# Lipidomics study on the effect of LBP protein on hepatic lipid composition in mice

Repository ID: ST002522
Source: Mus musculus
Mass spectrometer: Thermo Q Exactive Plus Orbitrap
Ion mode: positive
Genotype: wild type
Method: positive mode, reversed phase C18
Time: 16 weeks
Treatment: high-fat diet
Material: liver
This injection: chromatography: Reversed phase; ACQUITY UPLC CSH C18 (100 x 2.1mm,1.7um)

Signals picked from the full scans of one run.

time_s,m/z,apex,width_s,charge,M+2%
856,425.3281,5.1e4,32,-,-
860,1444.4075,1.8e5,6,1,-
860,877.8086,1.5e5,6,-,-
860,874.7897,1.5e5,8,-,-
860,879.7470,1.1e5,8,-,-
860,690.6405,6.1e4,6,-,-
861,909.7201,1.6e5,16,1,-
861,904.7646,1.3e5,15,1,-
861,668.6593,8.1e4,7,-,-
863,580.6170,3.9e5,6,-,-
863,618.6218,3.1e5,7,1,-
863,574.5353,1.9e5,6,1,-
863,674.5881,9.9e4,6,-,-
863,846.2960,8.1e4,6,-,-
863,935.7356,6.5e4,16,-,-
864,636.6327,7.0e5,7,1,-
864,494.5321,2.2e5,6,-,-
864,344.2444,6.1e4,105,-,-
864,930.7796,5.2e4,12,-,-
864,453.2310,4.7e4,48,-,-
868,964.9054,1.9e5,7,1,-
869,482.9563,5.2e5,7,2,-
871,607.5696,2.6e5,10,1,-
871,232.9092,5.7e4,138,-,-
872,642.6070,4.9e5,8,1,-
872,663.5363,2.8e5,8,1,-
872,631.5676,8.7e4,6,-,-
872,715.5489,6.3e4,6,-,-
872,277.1811,4.6e4,83,-,-
874,414.8704,6.0e4,169,-,-
874,670.6382,5.4e4,6,-,-
875,673.5780,3.2e5,7,1,-
875,668.6224,2.2e5,7,1,-
875,352.8992,5.0e4,155,-,-
876,1023.3086,6.3e5,7,1,44
876,1021.3104,4.5e5,7,-,-
876,372.8834,9.8e4,171,-,-
876,370.2968,5.6e4,189,-,-
876,429.2424,5.2e4,66,-,-
878,1022.3093,5.9e5,7,-,-
878,243.9429,4.8e4,92,-,-
878,254.2208,4.7e4,105,-,-
879,269.2273,1.5e5,8,-,-
879,278.8946,1.1e5,277,-,-
880,904.7649,7.6e4,8,-,-
880,453.3599,4.9e4,51,-,-
882,910.7225,5.4e4,7,-,-
883,573.9030,7.8e4,14,-,-
883,399.3105,6.0e4,104,-,-
885,439.2153,6.0e4,106,-,-
885,722.5101,5.4e4,45,-,-
885,970.7603,5.2e4,14,-,-
885,273.1698,5.1e4,41,-,-
885,455.3904,4.7e4,12,-,-
887,732.6113,8.7e4,10,1,-
889,690.5858,2.9e5,8,1,-
889,699.5996,2.7e5,8,1,-
889,721.5819,2.6e5,10,1,-
889,1518.4273,1.9e5,6,-,-
889,695.5416,1.5e5,8,1,-
889,711.5150,1.2e5,8,1,-
889,800.7204,9.2e4,8,1,-
889,718.6194,6.9e4,10,-,-
889,786.7045,6.8e4,10,-,-
889,717.5971,5.8e4,7,-,-
889,283.2838,5.2e4,187,-,-
889,550.5953,5.2e4,6,-,-
890,632.6378,6.5e5,7,1,-
890,688.6036,1.7e5,7,-,-
891,751.7690,1.4e5,6,-,-
891,737.7533,1.2e5,6,-,-
891,741.6049,8.5e4,6,-,-
891,736.6482,8.1e4,6,-,-
893,305.1586,6.2e4,107,-,-
894,214.2540,5.8e4,88,-,-
896,906.7800,1.9e5,15,1,25
896,911.7349,1.6e5,15,1,-
896,934.8069,4.8e4,14,-,-
897,833.5883,8.7e5,7,1,27
897,854.6836,5.9e5,7,1,16
897,839.6701,5.6e5,7,-,-
897,853.6861,4.9e5,7,-,-
897,684.6173,1.7e5,10,1,-
897,689.5726,9.7e4,12,-,-
898,896.7508,1.4e5,7,-,-
898,868.7201,7.4e4,5,1,-
898,710.6336,7.4e4,21,-,-
898,392.9956,5.7e4,30,-,-
898,715.5894,5.1e4,15,-,-
898,340.2856,5.1e4,171,-,-
898,207.1027,4.6e4,52,-,-
901,909.7220,8.3e4,8,-,-
901,937.7513,6.0e4,12,-,-
904,890.7836,7.0e4,22,-,-
905,932.7957,6.9e4,12,-,-
905,455.3903,4.8e4,15,-,-
905,702.5398,4.8e4,17,-,-
907,285.1709,4.8e4,124,-,-
908,530.4080,6.1e4,95,-,-
909,503.4160,7.9e4,83,-,-
